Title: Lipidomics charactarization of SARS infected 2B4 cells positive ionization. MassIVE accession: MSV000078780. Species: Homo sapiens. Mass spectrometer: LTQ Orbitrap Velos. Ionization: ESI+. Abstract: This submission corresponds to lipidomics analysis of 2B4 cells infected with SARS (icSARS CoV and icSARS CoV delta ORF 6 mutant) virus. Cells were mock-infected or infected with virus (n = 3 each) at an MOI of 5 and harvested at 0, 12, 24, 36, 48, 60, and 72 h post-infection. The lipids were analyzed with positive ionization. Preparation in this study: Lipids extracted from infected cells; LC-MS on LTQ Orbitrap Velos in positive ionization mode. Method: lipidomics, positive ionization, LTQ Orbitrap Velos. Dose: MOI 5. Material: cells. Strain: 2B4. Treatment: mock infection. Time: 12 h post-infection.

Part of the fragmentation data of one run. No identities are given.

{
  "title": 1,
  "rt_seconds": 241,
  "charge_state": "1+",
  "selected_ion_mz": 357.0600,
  "msms": [[348.687, 485], [347.847, 77], [346.825, 62], [341.065, 138], [340.157, 149], [339.119, 999], [338.248, 131], [329.106, 51], [326.220, 66], [322.111, 79], [321.153, 126], [315.041, 53], [313.063, 73], [312.157, 81], [311.221, 97], [297.126, 98], [295.109, 57], [283.190, 64], [273.072, 52], [271.109, 56], [268.999, 311], [267.131, 159], [265.261, 51], [245.171, 239], [242.868, 52], [227.189, 54], [220.984, 52], [114.940, 154]]
}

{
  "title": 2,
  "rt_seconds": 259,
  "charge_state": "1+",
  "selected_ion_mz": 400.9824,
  "msms": [[395.161, 97], [392.717, 800], [385.984, 227], [385.090, 54], [384.218, 406], [383.286, 969], [382.683, 239], [373.157, 155], [372.199, 55], [371.181, 999], [365.380, 78], [357.243, 104], [355.404, 81], [341.038, 433], [338.336, 53], [329.035, 92], [327.061, 114], [325.025, 53], [303.259, 48], [301.225, 287], [300.136, 602], [299.214, 164], [287.123, 55], [283.206, 63], [227.092, 130], [213.180, 62], [201.153, 128], [199.168, 157]]
}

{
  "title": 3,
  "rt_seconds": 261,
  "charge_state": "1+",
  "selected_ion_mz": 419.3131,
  "msms": [[410.782, 72], [409.901, 55], [402.951, 90], [402.082, 434], [401.128, 999], [389.228, 262], [384.153, 38], [383.269, 39], [363.133, 157], [359.106, 60], [357.202, 45], [293.159, 94], [283.947, 44], [275.022, 264], [265.251, 35], [149.086, 32], [127.069, 148]]
}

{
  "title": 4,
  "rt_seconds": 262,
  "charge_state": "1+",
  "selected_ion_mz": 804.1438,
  "msms": [[795.376, 164], [791.174, 542], [788.565, 152], [787.127, 240], [786.383, 832], [785.438, 493], [784.338, 334], [782.400, 225], [778.143, 226], [769.464, 260], [760.388, 144], [759.472, 212], [751.420, 110], [750.389, 109], [746.375, 176], [745.133, 184], [722.222, 206], [681.347, 108], [670.221, 231], [641.255, 163], [619.579, 999], [618.729, 397], [605.740, 407], [531.864, 198], [526.278, 120], [413.766, 133], [390.237, 181], [199.127, 108]]
}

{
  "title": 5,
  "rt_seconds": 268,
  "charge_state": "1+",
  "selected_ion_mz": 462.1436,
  "msms": [[453.226, 70], [445.818, 33], [445.077, 999], [444.167, 242], [443.298, 32], [432.293, 36], [429.127, 37], [403.257, 31]]
}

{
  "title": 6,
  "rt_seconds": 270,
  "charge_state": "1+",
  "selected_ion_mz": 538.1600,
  "msms": [[521.745, 52], [521.141, 999], [520.382, 129], [519.558, 30], [505.110, 336], [282.985, 114], [281.980, 42], [281.025, 77]]
}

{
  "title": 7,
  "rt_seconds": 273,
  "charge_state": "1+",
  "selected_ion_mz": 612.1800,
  "msms": [[603.476, 35], [595.133, 85], [594.352, 76], [579.164, 84], [373.077, 51], [357.013, 999], [356.014, 343], [354.990, 496], [282.947, 33], [281.068, 61], [220.951, 54]]
}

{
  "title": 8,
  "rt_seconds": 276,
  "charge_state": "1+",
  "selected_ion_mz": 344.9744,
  "msms": [[329.047, 145], [328.162, 462], [327.126, 999], [326.253, 97], [317.190, 33], [315.109, 44], [313.189, 32], [301.215, 31], [285.215, 37]]
}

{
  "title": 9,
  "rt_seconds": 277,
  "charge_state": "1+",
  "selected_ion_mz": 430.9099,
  "msms": [[422.239, 34], [414.210, 93], [413.208, 248], [412.249, 37], [401.160, 49], [342.981, 276], [341.984, 217], [341.011, 91], [320.900, 999], [318.899, 463], [294.922, 38], [210.920, 43], [208.897, 78], [158.900, 216]]
}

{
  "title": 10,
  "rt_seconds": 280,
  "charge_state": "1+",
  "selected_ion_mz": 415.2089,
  "msms": [[406.845, 149], [406.110, 199], [398.255, 308], [397.195, 380], [387.254, 32], [385.316, 71], [380.155, 33], [372.394, 38], [371.213, 131], [369.194, 40], [355.221, 34], [353.135, 45], [327.066, 171], [309.194, 87], [300.982, 58], [295.102, 290], [280.118, 107], [279.089, 68], [277.121, 118], [265.196, 71], [247.077, 45], [227.110, 63], [221.149, 63], [177.080, 120], [132.985, 188], [127.019, 65], [119.044, 999]]
}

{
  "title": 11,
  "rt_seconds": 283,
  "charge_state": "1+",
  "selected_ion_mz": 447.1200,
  "msms": [[438.328, 36], [431.070, 999], [430.234, 121], [429.093, 170], [417.203, 107], [342.987, 41], [174.851, 74]]
}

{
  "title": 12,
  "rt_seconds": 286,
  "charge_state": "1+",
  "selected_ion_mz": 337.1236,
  "msms": [[328.025, 133], [321.107, 36], [320.228, 145], [319.144, 999], [318.192, 164], [309.164, 112], [307.139, 128], [301.039, 139], [295.156, 52], [293.142, 63], [291.143, 109], [277.155, 71], [275.139, 72], [263.238, 55], [261.099, 51], [252.871, 32], [251.817, 36], [223.032, 30], [213.211, 51]]
}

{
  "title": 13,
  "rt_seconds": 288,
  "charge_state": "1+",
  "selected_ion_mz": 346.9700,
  "msms": [[330.147, 86], [329.031, 999], [317.241, 95], [302.979, 198], [277.120, 33], [259.101, 40], [221.156, 145], [209.125, 94], [108.056, 63]]
}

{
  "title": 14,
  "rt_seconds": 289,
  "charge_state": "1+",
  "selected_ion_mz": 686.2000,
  "msms": [[675.167, 62], [669.182, 63], [668.331, 166], [653.225, 59], [644.172, 51], [626.242, 36], [431.067, 999], [430.036, 276], [429.068, 467], [357.003, 113], [356.121, 67], [355.052, 119], [343.114, 83], [342.026, 54], [340.998, 66]]
}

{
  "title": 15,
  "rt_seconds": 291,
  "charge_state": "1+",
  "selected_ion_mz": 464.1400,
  "msms": [[458.242, 84], [455.963, 97], [455.018, 97], [452.987, 32], [448.040, 32], [447.089, 999], [446.090, 721], [434.285, 66], [429.239, 353], [428.428, 52], [404.092, 53]]
}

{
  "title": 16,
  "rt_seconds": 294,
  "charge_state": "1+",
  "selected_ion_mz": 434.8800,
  "msms": [[426.210, 31], [423.947, 30], [418.200, 80], [417.278, 584], [416.121, 150], [405.956, 31], [405.230, 157], [399.297, 44], [393.434, 39], [389.191, 69], [379.103, 36], [324.883, 443], [322.887, 999], [322.020, 35], [320.866, 368], [281.231, 46], [212.980, 32], [210.990, 55], [208.944, 64]]
}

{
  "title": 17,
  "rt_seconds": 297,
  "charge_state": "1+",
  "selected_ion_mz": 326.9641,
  "msms": [[318.361, 100], [310.099, 193], [309.142, 906], [308.250, 78], [296.863, 33], [283.082, 86], [281.211, 36], [265.178, 45], [250.941, 999], [239.119, 100], [222.105, 41], [221.050, 352], [177.068, 306], [175.018, 93], [133.031, 568], [89.038, 137]]
}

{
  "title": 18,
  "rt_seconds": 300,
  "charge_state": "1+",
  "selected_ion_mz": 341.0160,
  "msms": [[325.989, 212], [325.043, 76], [324.086, 109], [323.160, 999], [322.183, 257], [313.205, 50], [311.129, 35], [306.235, 35], [305.265, 113], [297.049, 64], [295.231, 93], [285.178, 44], [281.288, 56], [279.144, 40], [276.904, 83], [267.154, 52], [265.327, 36], [251.198, 51], [239.242, 49], [235.170, 55], [226.993, 32], [221.161, 42], [177.100, 71], [171.170, 44], [163.133, 39], [147.078, 54], [133.016, 82], [103.058, 69]]
}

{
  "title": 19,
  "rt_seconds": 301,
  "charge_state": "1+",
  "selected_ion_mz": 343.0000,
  "msms": [[326.924, 999], [326.212, 189], [325.167, 777], [324.126, 100], [313.023, 249], [311.269, 38], [307.194, 72], [299.156, 37], [297.122, 92], [296.190, 63], [283.079, 41], [243.088, 131], [240.164, 281]]
}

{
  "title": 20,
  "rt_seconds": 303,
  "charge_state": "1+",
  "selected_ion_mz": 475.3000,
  "msms": [[466.056, 54], [459.030, 38], [458.281, 199], [457.210, 349], [447.212, 38], [445.272, 152], [431.341, 48], [427.337, 33], [419.197, 999], [415.235, 33], [363.201, 142], [361.054, 62]]
}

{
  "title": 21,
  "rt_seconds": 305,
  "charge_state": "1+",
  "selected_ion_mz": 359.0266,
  "msms": [[350.404, 90], [342.142, 466], [341.152, 999], [340.198, 135], [331.119, 68], [329.044, 195], [327.966, 45], [326.988, 96], [323.173, 112], [317.191, 31], [315.196, 95], [313.100, 79], [300.124, 121], [299.135, 77], [297.224, 45], [271.126, 31], [270.148, 33], [267.082, 36], [247.225, 36], [243.073, 73], [238.959, 38], [238.016, 330], [231.180, 58], [224.169, 121], [222.961, 69], [221.213, 63], [213.141, 32], [189.073, 42]]
}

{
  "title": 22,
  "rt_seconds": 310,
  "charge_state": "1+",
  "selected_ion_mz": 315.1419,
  "msms": [[298.197, 116], [297.081, 999], [285.075, 66], [279.135, 72], [271.109, 36], [269.099, 293], [255.122, 57], [241.176, 55], [200.957, 39], [165.070, 87]]
}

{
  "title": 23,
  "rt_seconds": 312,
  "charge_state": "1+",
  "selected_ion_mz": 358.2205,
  "msms": [[350.043, 57], [349.086, 116], [341.902, 75], [341.027, 999], [340.076, 411], [338.125, 67], [328.104, 40], [323.117, 43], [316.948, 185], [316.090, 32], [312.275, 39], [307.858, 50], [298.984, 35], [298.035, 46], [281.954, 45], [265.052, 269], [263.852, 371], [261.926, 34], [244.044, 69], [238.133, 39], [236.082, 32]]
}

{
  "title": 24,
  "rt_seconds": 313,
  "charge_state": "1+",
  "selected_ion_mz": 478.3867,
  "msms": [[461.885, 175], [454.813, 150], [437.818, 152], [436.821, 999], [383.864, 68]]
}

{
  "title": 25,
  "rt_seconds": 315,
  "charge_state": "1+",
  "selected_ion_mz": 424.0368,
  "msms": [[414.955, 63], [407.901, 30], [406.936, 193], [405.996, 999], [400.839, 102], [388.013, 237], [382.827, 675], [330.827, 35], [329.885, 97], [310.052, 60], [158.887, 102]]
}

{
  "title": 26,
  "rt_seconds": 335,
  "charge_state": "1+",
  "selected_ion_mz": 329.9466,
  "msms": [[321.140, 87], [320.218, 45], [312.996, 167], [312.050, 999], [311.329, 359], [306.932, 30], [288.888, 403], [253.999, 41], [251.925, 33], [216.051, 32], [215.119, 38], [163.057, 55]]
}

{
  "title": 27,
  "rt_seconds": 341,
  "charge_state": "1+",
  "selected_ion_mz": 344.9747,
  "msms": [[329.029, 153], [328.113, 210], [327.094, 999], [326.133, 130], [315.011, 55], [313.133, 47], [309.228, 45], [303.890, 33], [301.052, 42], [299.112, 42], [285.162, 46], [250.944, 127], [231.016, 37], [173.020, 48], [155.085, 35]]
}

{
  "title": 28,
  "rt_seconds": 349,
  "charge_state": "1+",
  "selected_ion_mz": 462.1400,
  "msms": [[453.812, 34], [452.959, 76], [445.911, 64], [445.016, 999], [444.012, 446], [438.932, 58], [432.142, 82], [427.129, 159], [426.139, 42], [420.845, 366], [402.994, 48], [402.188, 61], [385.884, 103], [368.922, 56], [367.865, 513], [347.917, 69], [119.143, 33]]
}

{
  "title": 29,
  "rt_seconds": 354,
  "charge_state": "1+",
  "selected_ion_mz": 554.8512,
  "msms": [[546.858, 84], [546.089, 72], [538.088, 120], [537.151, 309], [536.321, 134], [525.207, 35], [519.113, 36], [513.873, 124], [511.198, 35], [494.909, 94], [478.958, 84], [460.861, 999], [441.019, 105]]
}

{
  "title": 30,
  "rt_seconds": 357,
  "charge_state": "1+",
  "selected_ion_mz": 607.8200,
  "msms": [[591.372, 167], [590.739, 999], [589.244, 57], [573.286, 38], [494.084, 43], [493.205, 31]]
}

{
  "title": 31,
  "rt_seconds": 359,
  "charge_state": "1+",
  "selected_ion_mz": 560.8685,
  "msms": [[551.983, 197], [544.249, 185], [543.311, 684], [542.435, 219], [538.149, 44], [531.340, 79], [530.405, 54], [526.308, 48], [525.168, 145], [519.953, 155], [517.310, 93], [516.547, 43], [515.188, 73], [507.237, 39], [501.209, 104], [500.529, 39], [498.249, 46], [494.712, 38], [489.226, 83], [483.504, 35], [466.853, 185], [455.343, 37], [449.100, 141], [447.017, 317], [445.047, 51], [424.919, 228], [221.220, 43], [158.977, 999]]
}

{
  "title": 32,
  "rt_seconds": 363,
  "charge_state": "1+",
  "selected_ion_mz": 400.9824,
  "msms": [[392.805, 97], [392.039, 219], [386.043, 136], [384.005, 351], [383.057, 999], [379.737, 50], [372.898, 86], [371.147, 299], [365.159, 71], [359.894, 93], [358.971, 67], [357.063, 50], [343.063, 44], [341.224, 55], [328.186, 85], [327.114, 134], [313.005, 45], [311.194, 52], [306.948, 112], [301.185, 116], [300.131, 171], [299.208, 99], [287.054, 122], [283.185, 67], [265.166, 41], [251.248, 48], [213.104, 41], [201.199, 50]]
}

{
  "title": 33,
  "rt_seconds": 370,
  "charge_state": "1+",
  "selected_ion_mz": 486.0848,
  "msms": [[476.978, 82], [469.695, 275], [468.657, 999], [467.312, 75], [462.894, 61], [444.819, 411], [443.536, 31], [442.066, 32], [372.013, 150]]
}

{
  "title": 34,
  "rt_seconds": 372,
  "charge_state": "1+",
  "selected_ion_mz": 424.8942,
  "msms": [[416.346, 34], [408.064, 70], [407.096, 243], [406.219, 101], [383.862, 59], [330.855, 70], [310.951, 57], [158.927, 999]]
}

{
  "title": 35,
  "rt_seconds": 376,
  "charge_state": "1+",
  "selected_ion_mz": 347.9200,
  "msms": [[330.299, 141], [330.027, 999], [312.018, 659], [283.777, 116], [270.958, 400], [248.866, 278], [217.136, 111], [169.037, 110], [164.923, 101], [151.058, 98], [136.061, 146], [108.044, 554], [93.984, 98]]
}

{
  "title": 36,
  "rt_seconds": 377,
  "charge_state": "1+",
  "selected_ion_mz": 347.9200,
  "msms": [[338.391, 35], [332.049, 43], [331.167, 240], [330.021, 999], [320.195, 67], [313.205, 55], [312.210, 33], [306.977, 147], [304.052, 42], [303.061, 33], [302.178, 93], [292.056, 48], [288.074, 47], [254.007, 65], [239.169, 32], [233.991, 39], [222.077, 50]]
}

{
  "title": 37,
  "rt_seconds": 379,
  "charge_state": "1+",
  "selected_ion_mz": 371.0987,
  "msms": [[371.096, 90], [355.067, 364], [323.136, 48], [301.116, 240], [299.059, 84], [285.008, 999], [278.035, 47], [268.977, 107], [268.265, 62], [249.154, 49], [237.806, 49], [233.149, 118], [215.174, 149], [213.159, 57], [196.826, 44], [195.098, 132], [184.990, 60], [165.087, 73], [163.072, 129], [133.086, 81], [132.175, 46], [130.085, 91], [129.053, 96], [119.009, 40], [111.043, 68], [101.060, 58], [91.057, 73]]
}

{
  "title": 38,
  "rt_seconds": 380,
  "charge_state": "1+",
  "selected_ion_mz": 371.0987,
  "msms": [[355.028, 999], [354.084, 57], [353.152, 129], [301.067, 30], [259.112, 179], [241.110, 49], [147.088, 45], [128.965, 38]]
}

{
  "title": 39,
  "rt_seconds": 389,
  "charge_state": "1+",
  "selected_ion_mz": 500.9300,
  "msms": [[492.265, 33], [491.487, 37], [483.931, 163], [483.205, 328], [482.298, 129], [477.770, 138], [471.237, 117], [465.225, 35], [459.860, 999], [457.390, 48], [441.076, 61], [406.854, 37], [387.145, 147]]
}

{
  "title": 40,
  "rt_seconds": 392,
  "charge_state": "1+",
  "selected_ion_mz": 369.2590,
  "msms": [[369.258, 146], [327.076, 47], [323.217, 32], [299.181, 94], [277.175, 31], [255.155, 379], [247.165, 91], [209.113, 151], [195.098, 344], [165.087, 999]]
}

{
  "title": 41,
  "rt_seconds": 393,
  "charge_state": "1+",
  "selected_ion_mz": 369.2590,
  "msms": [[352.064, 37], [351.134, 171], [327.083, 59], [323.147, 65], [299.106, 999], [281.018, 37], [277.104, 72], [271.137, 43], [255.095, 788], [247.107, 71], [241.083, 47], [209.019, 234], [195.014, 184], [165.053, 223]]
}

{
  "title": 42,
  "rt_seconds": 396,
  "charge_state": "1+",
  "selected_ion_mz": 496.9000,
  "msms": [[487.968, 35], [479.877, 297], [479.127, 209], [478.159, 106], [473.876, 144], [467.167, 31], [455.874, 999], [454.908, 38], [436.897, 41], [402.964, 34], [383.012, 90]]
}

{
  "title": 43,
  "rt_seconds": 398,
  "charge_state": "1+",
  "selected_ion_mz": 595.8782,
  "msms": [[578.011, 247], [577.152, 164], [566.206, 83], [565.301, 102], [558.390, 88], [533.839, 89], [520.916, 227], [503.097, 205], [502.101, 267], [440.837, 79], [275.731, 67], [265.238, 90], [252.251, 77], [243.935, 93], [230.217, 76], [200.041, 76], [163.909, 76], [150.992, 74], [112.923, 85], [108.044, 999], [105.021, 65]]
}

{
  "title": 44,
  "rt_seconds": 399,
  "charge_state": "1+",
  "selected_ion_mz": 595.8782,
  "msms": [[587.513, 55], [586.776, 73], [578.933, 799], [578.100, 462], [577.211, 164], [572.899, 171], [566.196, 31], [565.284, 30], [561.322, 161], [560.191, 32], [554.835, 999], [552.340, 56], [551.346, 69], [537.051, 41], [536.199, 40], [535.307, 32], [534.389, 36], [521.098, 39], [503.200, 43], [502.184, 72], [497.319, 35], [482.201, 121], [481.413, 75], [465.327, 34]]
}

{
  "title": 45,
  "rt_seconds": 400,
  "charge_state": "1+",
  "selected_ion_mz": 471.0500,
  "msms": [[441.218, 124], [411.208, 565], [357.061, 355], [355.045, 217], [339.052, 107], [337.035, 127], [336.981, 999], [325.035, 124], [301.012, 278], [297.042, 121], [296.034, 139], [295.026, 92], [279.030, 138], [267.030, 181], [265.015, 119], [253.014, 83], [244.950, 91], [241.000, 712], [237.020, 120], [233.149, 70], [222.989, 700], [211.005, 275], [204.979, 83], [192.979, 264], [186.968, 110], [174.969, 551], [144.958, 95], [136.953, 78]]
}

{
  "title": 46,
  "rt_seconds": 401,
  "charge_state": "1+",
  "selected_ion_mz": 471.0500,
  "msms": [[454.877, 41], [453.982, 80], [453.215, 83], [441.212, 105], [377.877, 37], [357.040, 999], [336.967, 139]]
}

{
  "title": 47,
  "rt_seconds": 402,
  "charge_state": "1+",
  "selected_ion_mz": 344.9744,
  "msms": [[344.974, 131], [343.245, 48], [328.956, 67], [327.234, 61], [327.071, 999], [326.070, 297], [323.893, 54], [317.095, 57], [313.216, 65], [309.066, 91], [304.905, 53], [286.894, 460], [276.165, 50], [275.117, 100], [269.976, 90], [268.975, 73], [268.883, 230], [231.005, 107], [206.864, 43], [192.907, 70], [174.898, 350], [173.080, 62], [171.992, 88], [156.888, 80], [155.106, 124], [155.044, 51], [109.101, 121], [99.043, 312]]
}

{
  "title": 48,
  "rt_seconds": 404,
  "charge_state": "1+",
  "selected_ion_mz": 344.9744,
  "msms": [[328.933, 133], [328.069, 99], [327.114, 999], [326.130, 154], [309.261, 36], [301.090, 39], [299.086, 43], [285.016, 59], [250.994, 74]]
}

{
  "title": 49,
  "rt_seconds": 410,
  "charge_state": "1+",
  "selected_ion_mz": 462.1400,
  "msms": [[456.860, 42], [453.728, 61], [452.981, 66], [445.138, 999], [444.266, 874], [438.919, 38], [432.238, 122], [427.176, 323], [420.966, 123], [420.256, 72], [409.346, 34], [403.083, 64], [402.094, 63], [368.869, 33], [367.854, 145], [348.092, 55]]
}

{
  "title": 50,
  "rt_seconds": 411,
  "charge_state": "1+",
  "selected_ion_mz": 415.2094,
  "msms": [[406.847, 75], [406.002, 59], [399.070, 38], [398.044, 165], [397.123, 527], [385.214, 37], [379.105, 51], [374.047, 36], [371.232, 45], [369.252, 34], [355.188, 48], [327.082, 78], [320.933, 37], [301.080, 47], [299.121, 34], [295.074, 287], [278.993, 61], [277.124, 59], [227.120, 43], [133.078, 50], [126.981, 82], [119.036, 999], [91.031, 31]]
}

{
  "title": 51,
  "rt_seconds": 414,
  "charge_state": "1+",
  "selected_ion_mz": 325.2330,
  "msms": [[308.114, 30], [307.123, 121], [279.146, 53], [255.117, 999], [211.114, 335], [209.048, 80], [165.031, 67]]
}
